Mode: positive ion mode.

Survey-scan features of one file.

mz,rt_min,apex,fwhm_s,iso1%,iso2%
327.076,4.90,6.5e1,3,-,-
541.113,4.90,4.9e1,2,-,-
1048.208,4.90,4.5e1,2,86,-
547.148,4.90,4.2e1,2,-,-
357.083,4.90,4.2e1,3,-,-
1089.161,4.90,4.1e1,3,-,-
664.129,4.90,3.9e1,4,-,-
1044.204,4.90,3.8e1,4,-,-
1020.257,4.90,3.5e1,3,-,-
1071.190,4.90,3.4e1,4,-,-
731.148,4.90,3.3e1,3,-,-
776.102,4.90,3.1e1,3,-,-
147.044,4.90,3.0e1,4,-,-
513.099,4.90,1.1e2,4,-,-
1073.167,4.90,9.3e1,4,-,-
393.061,4.90,6.8e1,4,-,-
531.114,4.90,6.6e1,3,-,-
988.212,4.90,5.9e1,5,-,-
589.110,4.90,4.7e1,3,-,-
372.129,4.90,4.3e1,3,-,-
1039.287,4.90,4.3e1,3,-,-
809.328,4.90,4.1e1,4,-,-
1083.172,4.90,3.9e1,5,-,-
885.216,4.90,3.4e1,3,-,-
721.113,4.90,3.1e1,4,-,-
383.111,4.91,1.2e2,7,-,-
545.124,4.91,6.5e1,5,-,-
695.150,4.91,4.6e1,5,-,-
440.016,4.91,4.2e1,6,-,-
437.036,4.91,3.6e1,4,-,-
825.323,4.91,3.6e1,8,61,-
438.032,4.91,3.3e1,4,-,-
469.184,4.92,1.0e2,5,24,-
331.120,4.92,6.1e1,8,-,-
326.068,4.92,5.3e1,7,-,-
365.177,4.93,6.5e1,4,-,-
251.188,4.96,4.7e1,9,-,-
739.093,4.96,6.8e1,4,-,-
399.007,4.96,3.3e1,4,-,-
706.143,4.97,1.1e2,7,-,-
703.144,4.97,1.0e2,4,-,-
738.095,4.97,7.3e1,3,-,-
513.092,4.97,6.7e1,4,-,-
527.111,4.97,3.6e1,4,-,-
529.034,4.98,6.5e1,6,-,-
690.100,4.98,3.6e1,9,-,-
1128.087,4.98,3.4e1,3,-,-
1129.104,4.98,3.2e1,5,-,-
517.143,4.99,9.3e1,5,-,-
372.129,4.99,7.5e1,3,-,-
209.070,4.99,6.8e1,5,-,-
732.089,4.99,3.9e1,3,-,-
394.001,5.00,7.6e1,7,-,-
209.157,5.01,4.8e1,5,-,-
154.994,5.02,3.9e1,9,-,-
154.989,5.06,4.1e1,8,-,-
111.020,5.07,6.7e1,16,-,-
182.193,5.07,9.1e1,4,-,-
182.190,5.08,7.5e1,5,-,-
191.038,5.09,4.7e1,6,-,-
102.017,5.10,5.2e1,11,-,-
335.062,5.11,6.4e1,5,-,-
559.205,5.12,5.4e1,5,-,-
207.142,5.13,3.7e1,4,-,-
518.033,5.20,1.1e2,4,21,46
400.147,5.20,6.8e1,5,-,-
207.071,5.20,3.6e1,4,-,-
188.113,5.21,8.8e1,6,17,-
238.097,5.21,8.4e1,3,-,-
124.113,5.21,7.7e1,4,-,-
204.089,5.21,6.3e1,3,-,-
438.078,5.21,5.0e1,6,-,-
102.013,5.21,3.6e1,5,-,-
439.071,5.22,3.0e1,5,45,-
209.156,5.23,4.4e1,6,24,-
472.164,5.27,3.4e1,5,-,-
263.972,5.27,3.1e1,3,-,-
102.015,5.30,5.2e1,33,-,-
747.328,5.32,6.3e1,6,53,-
839.342,5.34,7.4e1,6,64,23
130.969,5.37,9.7e1,31,-,-
502.175,5.40,5.8e1,5,-,-
592.185,5.42,8.5e1,6,-,-
207.069,5.43,5.4e1,7,-,-
593.188,5.45,4.1e1,6,-,-
143.041,5.52,3.0e1,3,-,-
141.961,5.54,8.6e1,146,-,-
457.207,5.57,3.7e1,6,-,-
128.953,5.61,9.3e1,59,-,-
143.041,5.62,3.2e1,11,-,-
575.176,5.69,7.9e1,4,-,-
202.127,5.71,9.5e1,7,-,-
457.205,5.72,3.2e1,4,-,-
575.182,5.73,7.4e1,4,-,-
207.069,5.73,3.3e1,3,-,-
369.121,5.73,1.1e2,7,-,-
592.186,5.73,3.2e1,5,-,-
154.990,5.74,5.2e1,12,-,-
809.334,5.76,1.0e2,7,-,-
309.229,5.77,5.5e1,7,-,-
